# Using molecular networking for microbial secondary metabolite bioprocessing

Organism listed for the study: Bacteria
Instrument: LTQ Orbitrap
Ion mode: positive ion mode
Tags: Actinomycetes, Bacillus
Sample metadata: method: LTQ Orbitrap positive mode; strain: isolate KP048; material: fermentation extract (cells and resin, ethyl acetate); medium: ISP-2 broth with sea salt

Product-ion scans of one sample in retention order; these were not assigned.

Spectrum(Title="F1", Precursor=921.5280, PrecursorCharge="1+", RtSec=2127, data={273.8174: 21, 284.0778: 4, 329.4034: 3, 625.2196: 100, 626.2220: 5, 643.2301: 74, 644.2332: 9, 645.6311: 5, 903.5156: 99, 904.5171: 9})

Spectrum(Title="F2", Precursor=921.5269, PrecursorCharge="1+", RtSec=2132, data={252.1848: 3, 273.8176: 21, 284.0782: 4, 625.2189: 97, 626.2209: 3, 643.2294: 79, 644.2341: 6, 645.6050: 4, 903.5143: 100, 904.5226: 7})

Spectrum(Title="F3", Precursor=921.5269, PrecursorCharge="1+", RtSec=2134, data={273.8171: 19, 448.3434: 4, 625.2189: 100, 626.2222: 32, 643.2294: 81, 644.2323: 22, 645.2256: 5, 645.6144: 4, 903.5145: 100, 904.5179: 58})

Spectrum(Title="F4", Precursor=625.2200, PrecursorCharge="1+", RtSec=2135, data={273.0527: 17, 273.8174: 19, 448.3524: 12, 549.2043: 39, 550.2080: 14, 565.1978: 100, 566.2009: 27, 575.1823: 25, 593.1923: 74, 594.1942: 17})

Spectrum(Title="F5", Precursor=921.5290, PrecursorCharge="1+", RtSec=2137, data={273.8174: 23, 284.0785: 5, 448.3314: 4, 625.2192: 100, 626.2231: 7, 643.2296: 71, 644.2311: 9, 651.8515: 4, 903.5150: 95, 904.5154: 9})

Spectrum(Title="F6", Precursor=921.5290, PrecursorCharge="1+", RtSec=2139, data={264.1035: 3, 273.8177: 19, 625.2189: 94, 626.2221: 34, 643.2295: 74, 644.2324: 25, 645.2303: 6, 645.6074: 4, 903.5149: 100, 904.5172: 54})

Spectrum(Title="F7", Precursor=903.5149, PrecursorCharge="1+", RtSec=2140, data={273.8175: 19, 284.0782: 4, 329.3929: 2, 448.3384: 3, 547.7466: 3, 625.2189: 100, 626.2228: 10, 645.6138: 4, 651.8631: 3, 788.7488: 2})

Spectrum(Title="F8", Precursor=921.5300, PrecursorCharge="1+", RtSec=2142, data={273.8177: 18, 284.0776: 4, 625.2191: 92, 626.2222: 32, 643.2296: 70, 644.2324: 25, 645.2274: 5, 645.6365: 4, 903.5144: 100, 904.5179: 50})

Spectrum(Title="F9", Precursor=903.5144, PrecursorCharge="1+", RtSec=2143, data={252.2063: 2, 264.1052: 3, 273.8173: 22, 284.0776: 4, 329.4105: 4, 448.3655: 3, 625.2189: 100, 626.2216: 11, 645.6511: 5, 842.0457: 4})

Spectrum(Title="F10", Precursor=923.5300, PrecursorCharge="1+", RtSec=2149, data={448.3338: 7, 625.2200: 28, 626.2224: 58, 627.2175: 48, 643.2294: 24, 644.2330: 47, 645.2275: 38, 645.6016: 9, 904.5179: 100, 905.5147: 61})

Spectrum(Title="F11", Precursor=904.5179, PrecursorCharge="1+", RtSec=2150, data={264.1029: 8, 273.8177: 55, 284.0771: 9, 448.3417: 9, 625.2193: 51, 626.2226: 100, 627.2159: 34, 645.6083: 13, 651.8618: 7, 842.0400: 9})

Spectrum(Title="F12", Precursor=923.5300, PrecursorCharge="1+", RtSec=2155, data={273.8174: 30, 448.3491: 8, 625.2191: 24, 626.2224: 57, 627.2169: 41, 643.2300: 23, 644.2328: 45, 645.2263: 32, 904.5179: 100, 905.5150: 66})
